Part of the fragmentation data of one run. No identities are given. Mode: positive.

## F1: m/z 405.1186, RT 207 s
81.071, 3%
123.118, 2%
155.072, 3%
194.047, 3%
202.110, 4%
270.053, 6%
315.056, 14%
316.056, 8%
331.045, 5%
331.081, 100%
332.085, 20%
405.118, 60%

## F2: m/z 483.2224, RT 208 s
81.071, 8%
85.030, 4%
87.046, 4%
95.087, 6%
97.030, 5%
107.087, 5%
118.003, 4%
119.087, 5%
125.098, 38%
133.103, 8%
159.119, 9%
161.098, 5%
207.102, 4%
217.162, 21%
235.172, 5%
254.104, 5%
427.835, 4%
450.233, 4%
483.220, 100%

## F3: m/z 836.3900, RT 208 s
81.071, 4%
166.088, 10%
168.084, 13%
204.066, 14%
231.046, 7%
264.144, 4%
270.103, 15%
275.204, 8%
325.124, 4%
338.181, 4%
339.139, 5%
350.219, 3%
355.135, 9%
355.185, 4%
356.189, 28%
357.196, 3%
367.128, 15%
424.256, 4%
458.217, 16%
488.192, 3%
490.205, 4%
509.281, 8%
520.217, 13%
527.204, 6%
527.278, 100%
528.283, 36%
529.287, 8%
599.314, 9%
611.253, 13%
638.322, 4%
656.335, 11%
674.335, 23%
675.349, 10%
682.261, 39%
683.276, 11%
714.298, 8%

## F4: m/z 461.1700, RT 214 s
81.035, 9%
81.071, 10%
85.030, 13%
91.056, 9%
93.071, 5%
95.087, 9%
97.030, 5%
105.071, 9%
107.050, 6%
107.087, 3%
109.030, 12%
117.071, 4%
119.087, 9%
123.118, 7%
127.039, 14%
129.019, 8%
129.057, 3%
130.051, 4%
131.087, 8%
133.065, 33%
143.087, 10%
145.102, 6%
149.062, 4%
155.087, 5%
157.103, 10%
159.118, 5%
185.135, 20%
187.150, 8%
202.109, 4%
213.127, 100%
214.134, 17%
215.146, 5%
229.126, 8%
231.138, 22%
257.157, 3%
445.191, 4%

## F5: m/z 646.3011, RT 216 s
76.022, 22%
79.056, 9%
81.071, 22%
84.046, 9%
95.087, 10%
109.102, 8%
113.097, 7%
116.018, 13%
125.098, 5%
130.051, 9%
144.012, 7%
162.024, 36%
173.119, 5%
177.036, 10%
179.049, 44%
194.103, 14%
213.131, 13%
231.044, 18%
233.059, 23%
278.124, 8%
289.180, 17%
297.131, 8%
308.096, 14%
321.152, 25%
346.184, 21%
364.194, 50%
365.199, 15%
392.194, 4%
396.228, 15%
449.219, 12%
467.220, 36%
468.223, 17%
499.247, 100%
500.250, 29%
571.275, 5%
646.306, 9%

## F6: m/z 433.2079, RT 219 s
81.071, 3%
83.050, 10%
101.061, 3%
111.046, 15%
123.118, 5%
127.077, 5%
129.056, 3%
155.070, 100%
156.074, 12%
173.081, 24%
185.046, 2%
199.099, 2%
202.110, 3%
217.107, 17%
273.150, 3%
389.187, 7%
433.207, 39%

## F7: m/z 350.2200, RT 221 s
81.067, 10%
81.071, 60%
81.919, 10%
84.032, 10%
84.082, 14%
90.978, 18%
99.046, 20%
115.041, 12%
123.118, 79%
143.096, 21%
145.051, 23%
147.044, 100%
202.111, 58%
264.234, 23%
320.175, 12%

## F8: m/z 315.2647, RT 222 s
81.071, 5%
121.029, 54%
123.118, 5%
155.145, 4%
181.050, 46%
202.110, 4%
212.201, 100%
213.204, 19%
299.097, 5%

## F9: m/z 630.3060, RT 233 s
79.056, 4%
81.067, 4%
81.071, 17%
83.087, 5%
89.060, 3%
93.071, 5%
97.102, 3%
107.087, 7%
119.087, 5%
145.062, 7%
145.102, 6%
147.082, 4%
163.114, 4%
179.050, 5%
231.047, 15%
268.092, 8%
273.189, 6%
291.200, 7%
294.157, 19%
295.158, 6%
305.211, 34%
306.218, 7%
312.136, 6%
312.169, 22%
315.141, 4%
362.219, 5%
380.232, 5%
396.174, 11%
397.182, 5%
414.186, 5%
465.242, 100%
466.244, 41%
467.242, 6%
483.252, 24%
529.532, 4%
555.285, 5%

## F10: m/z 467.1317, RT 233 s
81.071, 3%
84.082, 1%
93.071, 2%
107.087, 2%
109.102, 2%
121.956, 2%
123.118, 2%
127.938, 1%
201.167, 2%
333.764, 2%
467.130, 100%

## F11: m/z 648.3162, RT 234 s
76.022, 16%
99.082, 5%
109.102, 6%
116.017, 7%
125.097, 5%
129.068, 5%
130.051, 5%
144.013, 10%
162.024, 38%
168.086, 6%
173.119, 5%
177.034, 5%
179.051, 29%
187.056, 5%
194.102, 5%
231.047, 17%
233.059, 22%
285.127, 35%
286.135, 5%
291.200, 14%
308.097, 5%
337.187, 5%
348.199, 19%
364.196, 7%
380.225, 19%
381.216, 5%
398.243, 11%
400.178, 15%
483.252, 28%
484.266, 12%
501.263, 100%
502.265, 34%
503.198, 50%
503.267, 9%
573.295, 14%
574.297, 9%

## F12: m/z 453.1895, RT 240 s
85.026, 1%
85.030, 3%
87.009, 1%
87.046, 1%
97.030, 1%
101.061, 1%
105.020, 2%
123.118, 1%
127.041, 3%
145.051, 1%
154.079, 1%
202.111, 1%
211.097, 1%
303.125, 1%
409.263, 2%
413.273, 2%
431.968, 1%
453.188, 100%

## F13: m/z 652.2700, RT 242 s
95.086, 3%
109.102, 3%
112.022, 2%
116.018, 4%
142.034, 2%
162.024, 12%
168.086, 14%
169.094, 5%
177.034, 4%
179.050, 4%
193.855, 2%
231.047, 14%
233.062, 4%
250.128, 2%
268.140, 3%
272.123, 3%
291.195, 19%
323.172, 7%
348.199, 24%
349.205, 4%
366.210, 24%
367.218, 4%
384.183, 11%
402.186, 31%
403.198, 10%
404.189, 5%
451.237, 10%
459.215, 11%
469.236, 15%
470.244, 3%
505.213, 100%
506.217, 27%
507.211, 37%
525.270, 3%
577.239, 3%
652.271, 4%

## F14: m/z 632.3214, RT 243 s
81.071, 3%
95.087, 3%
99.082, 4%
119.087, 2%
129.067, 2%
137.097, 3%
145.063, 10%
151.112, 19%
162.024, 3%
163.113, 2%
177.129, 6%
231.048, 9%
257.193, 2%
275.205, 9%
307.176, 3%
307.226, 30%
308.236, 8%
332.207, 6%
338.222, 7%
350.219, 3%
351.201, 2%
364.230, 13%
365.237, 2%
382.250, 7%
407.245, 2%
435.235, 4%
467.257, 100%
468.261, 33%
469.270, 6%
485.269, 21%
486.277, 2%
557.297, 6%

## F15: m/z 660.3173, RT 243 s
76.023, 12%
81.071, 23%
93.071, 5%
95.087, 12%
97.102, 7%
107.087, 5%
113.097, 11%
116.018, 5%
125.098, 12%
130.052, 5%
137.098, 5%
162.022, 28%
179.048, 29%
194.103, 5%
231.047, 18%
233.063, 22%
254.124, 5%
278.123, 5%
297.131, 7%
303.201, 12%
308.097, 13%
335.172, 7%
346.189, 15%
371.168, 11%
378.210, 39%
379.219, 6%
410.244, 16%
453.248, 5%
463.233, 7%
479.144, 12%
481.237, 35%
482.248, 7%
513.263, 100%
514.265, 35%
585.294, 13%
660.322, 5%

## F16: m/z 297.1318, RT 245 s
81.071, 4%
87.045, 2%
89.061, 2%
95.087, 3%
105.071, 5%
107.087, 3%
111.045, 3%
123.081, 3%
123.119, 6%
133.065, 100%
134.068, 10%
143.096, 2%
151.077, 2%
232.931, 2%
250.943, 3%
251.129, 6%
297.131, 77%

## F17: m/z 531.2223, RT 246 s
81.071, 8%
87.045, 3%
93.071, 4%
95.087, 8%
97.066, 2%
105.071, 4%
119.087, 3%
121.066, 2%
121.103, 3%
133.103, 7%
134.106, 3%
135.119, 3%
145.103, 3%
146.107, 3%
147.045, 3%
147.119, 4%
159.119, 3%
184.074, 22%
203.182, 3%
257.192, 4%
258.197, 4%
275.200, 22%
276.204, 38%
277.212, 11%
283.172, 13%
294.218, 3%
349.238, 19%
350.241, 55%
351.244, 16%
352.253, 4%
445.221, 14%
446.231, 2%
487.230, 52%
488.233, 18%
489.248, 3%
531.219, 100%

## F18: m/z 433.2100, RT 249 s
81.071, 2%
83.051, 6%
85.030, 6%
97.030, 2%
101.061, 2%
105.019, 2%
111.046, 14%
123.118, 7%
127.040, 5%
127.077, 4%
129.057, 5%
145.051, 4%
151.113, 3%
155.070, 100%
156.076, 9%
173.081, 23%
174.086, 2%
217.107, 13%
271.064, 2%
365.237, 6%
389.181, 9%
433.207, 33%

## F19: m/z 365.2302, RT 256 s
81.071, 9%
95.087, 5%
109.102, 3%
121.065, 3%
123.118, 5%
126.053, 88%
174.916, 2%
195.101, 2%
202.111, 10%
212.121, 2%
240.236, 43%
241.238, 5%
262.214, 75%
263.222, 13%
275.205, 5%
299.128, 3%
307.272, 100%
308.281, 18%

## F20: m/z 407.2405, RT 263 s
81.071, 5%
96.966, 3%
102.887, 3%
123.082, 3%
123.118, 7%
139.051, 7%
147.046, 3%
155.073, 4%
202.110, 5%
350.276, 4%
407.240, 100%

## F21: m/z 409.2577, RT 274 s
77.943, 1%
81.071, 1%
82.983, 1%
107.087, 1%
123.118, 4%
153.022, 1%
244.860, 1%
258.715, 1%
295.131, 1%
337.211, 3%
369.202, 1%
409.257, 100%

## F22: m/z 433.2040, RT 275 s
81.071, 4%
83.050, 9%
83.087, 2%
87.045, 2%
95.087, 3%
101.061, 2%
107.086, 2%
111.046, 17%
127.077, 4%
129.056, 4%
155.070, 100%
156.076, 9%
173.083, 25%
202.110, 3%
217.110, 16%
261.225, 2%
335.264, 3%
364.848, 2%
389.188, 8%
433.207, 37%

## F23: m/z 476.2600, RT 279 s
81.034, 4%
111.045, 3%
129.056, 3%
133.065, 100%
134.068, 13%
151.075, 4%
279.123, 8%
280.131, 2%
297.133, 35%
298.137, 7%

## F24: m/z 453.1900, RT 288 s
81.071, 2%
84.082, 1%
93.071, 1%
101.061, 2%
107.087, 2%
108.112, 1%
123.119, 1%
129.066, 1%
135.081, 2%
159.081, 1%
202.111, 2%
224.836, 1%
269.269, 2%
303.125, 1%
319.120, 1%
424.793, 2%
437.691, 2%
453.188, 100%

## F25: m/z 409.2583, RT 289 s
81.071, 2%
86.097, 3%
95.087, 2%
102.873, 1%
123.119, 7%
133.088, 1%
163.017, 1%
202.109, 5%
317.183, 2%
319.197, 3%
322.310, 28%
337.212, 6%
343.134, 2%
393.384, 10%
409.257, 100%

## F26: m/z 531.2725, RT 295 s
91.055, 3%
91.927, 2%
100.114, 8%
116.109, 10%
117.071, 2%
117.140, 16%
119.086, 100%
120.091, 10%
133.066, 12%
143.017, 3%
195.005, 7%

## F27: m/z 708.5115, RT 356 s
134.982, 5%
327.078, 10%
328.081, 2%
383.140, 27%
384.144, 8%
439.203, 52%
440.206, 18%
441.209, 3%
495.266, 100%
496.269, 43%
497.272, 6%
551.328, 48%
552.332, 23%
553.333, 4%
597.487, 4%
607.391, 43%
608.394, 24%
609.398, 4%
663.453, 32%
664.457, 22%
665.459, 4%

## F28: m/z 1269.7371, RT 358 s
460.224, 2%
461.232, 4%
547.270, 23%
548.273, 9%
607.291, 100%
608.294, 40%
609.297, 4%

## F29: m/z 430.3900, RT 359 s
95.087, 3%
119.087, 5%
311.244, 4%
311.261, 5%
311.294, 100%
312.298, 30%
313.307, 3%
430.389, 25%

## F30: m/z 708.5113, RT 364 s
81.070, 2%
95.086, 2%
134.982, 8%
327.077, 13%
328.081, 3%
383.140, 30%
384.144, 9%
439.203, 57%
440.206, 20%
441.208, 3%
495.265, 100%
496.269, 42%
497.272, 6%
551.328, 49%
552.332, 22%
553.336, 4%
597.485, 6%
607.391, 47%
608.394, 27%
609.397, 5%
663.453, 39%
664.456, 24%
665.461, 5%

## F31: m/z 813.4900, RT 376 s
86.097, 12%
125.000, 6%
146.983, 2%
184.051, 3%
184.073, 100%
185.079, 4%
813.491, 32%

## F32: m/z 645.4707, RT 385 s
81.071, 3%
91.929, 3%
95.087, 4%
145.029, 19%
177.055, 100%
178.061, 9%
313.277, 6%
333.205, 13%
334.212, 2%
335.221, 17%
389.237, 9%
391.246, 12%
509.416, 2%
517.396, 7%
519.365, 13%
520.379, 8%
535.306, 6%
558.432, 3%
559.401, 6%
599.440, 9%
645.469, 56%

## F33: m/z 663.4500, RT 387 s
81.071, 5%
83.086, 4%
95.087, 7%
107.087, 3%
109.102, 4%
135.118, 4%
145.029, 25%
177.055, 56%
178.060, 6%
184.073, 47%
283.265, 3%
289.101, 3%
309.281, 4%
327.082, 4%
345.168, 14%
383.148, 14%
388.908, 3%
439.201, 33%
440.211, 7%
495.266, 71%
496.272, 22%
538.506, 4%
551.328, 100%
552.334, 47%
553.340, 5%
589.452, 6%
591.372, 6%
607.391, 53%
608.396, 27%
609.410, 4%
619.460, 7%
621.117, 3%
647.432, 4%
663.451, 65%

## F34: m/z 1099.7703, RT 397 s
313.181, 29%
314.183, 6%
329.155, 12%
553.390, 33%
554.393, 11%
569.240, 3%
569.278, 3%
569.364, 100%
570.367, 39%
571.365, 8%

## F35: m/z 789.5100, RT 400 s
81.071, 5%
86.097, 11%
95.087, 5%
109.103, 5%
125.002, 4%
184.073, 100%
185.080, 6%
186.079, 2%
198.974, 12%
511.288, 12%
512.301, 5%
533.272, 20%
534.286, 5%
613.481, 8%
789.511, 81%

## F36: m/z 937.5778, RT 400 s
85.030, 3%
91.040, 3%
95.087, 2%
97.029, 2%
101.025, 2%
102.018, 2%
109.103, 3%
131.069, 2%
159.153, 2%
167.123, 2%
184.075, 3%
283.266, 4%
311.298, 6%
347.100, 3%
365.109, 2%
405.142, 4%
409.719, 2%
471.140, 2%
497.316, 4%
519.298, 4%
520.306, 2%
659.361, 18%
660.379, 4%
681.344, 28%
682.363, 9%
683.359, 2%
775.549, 4%
776.546, 2%
937.582, 100%

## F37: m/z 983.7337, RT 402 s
187.037, 14%
263.199, 3%
313.181, 77%
314.184, 11%
453.334, 9%
454.340, 3%
553.390, 100%
554.393, 36%
555.393, 7%

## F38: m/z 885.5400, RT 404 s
109.102, 2%
184.076, 5%
447.224, 2%
473.204, 4%
474.212, 7%
475.223, 7%
519.242, 10%
520.247, 2%
547.156, 4%
547.234, 100%
548.237, 39%
549.253, 6%
579.259, 13%
580.275, 5%
606.248, 12%
607.163, 3%
607.255, 60%
608.258, 28%
609.269, 3%

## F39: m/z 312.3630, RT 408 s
81.071, 2%
83.087, 1%
85.103, 3%
95.086, 3%
97.102, 1%
109.103, 1%
312.362, 100%

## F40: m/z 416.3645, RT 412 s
122.073, 3%
123.081, 3%
150.068, 22%
151.075, 100%
152.080, 13%
164.083, 5%
177.091, 6%
191.107, 26%
192.110, 5%
205.123, 3%
416.365, 65%

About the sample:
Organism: Zea mays
Mass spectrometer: Q-Exactive
Method: Q-Exactive LC-MS/MS
Health: infected
Study: 3D-Maize I
Tags: Maize, Metabolomics, LC-MS/MS
